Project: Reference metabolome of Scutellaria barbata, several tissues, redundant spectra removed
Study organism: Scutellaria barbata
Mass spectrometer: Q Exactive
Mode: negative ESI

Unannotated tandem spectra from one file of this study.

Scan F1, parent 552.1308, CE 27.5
m/z	508.141	403.070	269.046	375.075	271.061	243.018	227.022	391.042	270.078	199.027	215.022	374.065	65.003	258.005	404.075	164.983	509.147	136.989
height	100	47	41	33	23	14	13	13	12	12	11	10	9	9	9	8	7	7

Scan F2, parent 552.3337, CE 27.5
m/z	78.959	516.161	325.184	285.773	190.183	326.190	414.452	242.211	61.988	173.022
height	100	36	34	33	28	28	27	26	26	23

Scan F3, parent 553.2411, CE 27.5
m/z	59.014	103.015	119.050	457.809	391.150
height	100	67	65	65	64

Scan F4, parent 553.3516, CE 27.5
m/z	471.348	553.352	265.148	96.960	472.354	61.988
height	100	53	23	19	8	2

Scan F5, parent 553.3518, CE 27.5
m/z	471.348	553.352	472.350	69.888
height	100	56	5	2

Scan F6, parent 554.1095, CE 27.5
m/z	554.106	268.062	308.057	283.025	298.036	280.062	408.072	65.999	271.061	255.067	270.077	364.084	111.009	175.999	139.004	390.063	211.041	510.117
height	100	91	90	87	83	82	79	52	50	49	48	45	40	38	36	36	33	31

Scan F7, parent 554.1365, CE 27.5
m/z	61.988
height	100

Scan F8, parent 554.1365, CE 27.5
m/z	61.988
height	100

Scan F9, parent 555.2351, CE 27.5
m/z	391.181	61.988	122.025	59.014	532.691	264.992
height	100	97	95	66	55	55

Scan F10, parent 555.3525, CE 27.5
m/z	59.014	103.015	75.009
height	100	85	4

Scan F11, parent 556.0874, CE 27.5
m/z	65.003	241.051	136.988	285.040	270.039	197.061	213.056	199.040	108.993	173.061	242.054
height	100	97	76	13	6	5	5	5	4	3	3

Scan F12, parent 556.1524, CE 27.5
m/z	61.988	96.960	301.035
height	100	3	3

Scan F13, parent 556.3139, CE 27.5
m/z	277.218	279.233	253.094	504.312	59.014	278.221	280.237	71.014	89.025	81.035	101.025	281.240	122.026	78.959	242.082	268.063	270.077	296.059
height	100	39	20	11	7	5	4	4	4	3	3	3	3	2	2	2	2	2

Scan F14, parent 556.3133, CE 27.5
m/z	277.217	253.093	279.233	61.988	504.312	498.121	279.054	280.061	367.070	65.998	454.130	119.002	278.221	175.999	59.014	146.997	394.108	71.014
height	100	14	14	10	7	6	5	5	5	5	4	4	4	4	3	3	3	3

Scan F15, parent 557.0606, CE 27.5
m/z	96.960	285.042	164.983	79.957	119.050	271.062
height	100	6	5	4	3	2

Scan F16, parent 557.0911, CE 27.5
m/z	301.018	269.046	285.023	255.066	271.061	287.038	196.955	120.993	152.965	164.983	557.091	114.986	65.003	243.066	286.030	80.981	92.998	140.965
height	100	59	54	42	33	26	24	24	21	21	21	20	19	16	15	15	14	13

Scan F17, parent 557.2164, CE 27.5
m/z	122.025	121.030	123.029	434.208	135.046	406.237	127.032
height	100	30	21	4	4	3	3

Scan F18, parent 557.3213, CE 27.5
m/z	61.988
height	100

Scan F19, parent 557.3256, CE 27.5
m/z	454.859	296.195	406.293	289.765	112.903	102.092
height	100	81	79	72	68	64

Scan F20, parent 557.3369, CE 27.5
m/z	96.960	557.338	99.926	200.859	79.957	295.901	206.777	85.002
height	100	76	33	33	23	8	7	7

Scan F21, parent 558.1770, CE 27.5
m/z	271.061	243.066	272.065	273.067	124.017	139.004	270.053	152.012	392.078	274.069	110.001	111.009	253.051	225.056	122.025	244.069	166.999	136.988
height	100	33	16	11	10	8	8	7	7	6	6	5	5	5	5	5	5	4

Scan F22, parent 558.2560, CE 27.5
m/z	61.988
height	100

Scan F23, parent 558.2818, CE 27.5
m/z	279.233	476.278	78.959	280.236	296.056	196.039	140.012	214.049	477.282
height	100	24	11	5	5	3	3	3	2

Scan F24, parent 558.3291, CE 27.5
m/z	279.233	253.094	281.249	506.326	59.014	296.057	61.988	280.237	70.905	78.959	274.952	101.025	249.040	296.931	527.184
height	100	14	8	6	5	4	4	4	4	2	2	2	2	2	2

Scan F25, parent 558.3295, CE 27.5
m/z	279.233	281.249	506.326	253.093	61.988	282.252	283.255	280.236	78.959	59.014	508.330	101.024	242.081
height	100	92	28	15	10	9	6	5	5	4	3	2	2

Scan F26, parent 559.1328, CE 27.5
m/z	96.960	96.969	78.959	461.167	499.114	113.025	79.957	353.056	209.013	251.024
height	100	25	19	12	11	3	3	3	3	2

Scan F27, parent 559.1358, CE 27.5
m/z	96.960	96.969	78.959	461.167	499.114	113.025	209.013	79.957	251.024	353.056	135.045
height	100	27	19	12	11	3	3	3	2	2	2

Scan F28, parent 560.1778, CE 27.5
m/z	96.960	337.108	325.107	307.062	322.085	59.014	310.084	295.062	69.971	279.066	501.033	306.091	61.988	267.066	464.088	71.014	82.955	88.988
height	100	43	24	13	10	9	9	9	7	7	5	5	3	3	3	3	2	2

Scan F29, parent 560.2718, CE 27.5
m/z	61.988
height	100

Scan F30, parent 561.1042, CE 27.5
m/z	271.060	124.004	381.081	243.066	380.078	269.045	270.078	164.983	270.052	325.071	125.007	65.003	136.988	367.066	225.056	139.004	296.062	152.012
height	100	68	36	30	27	26	15	13	12	12	11	10	9	9	7	7	7	7
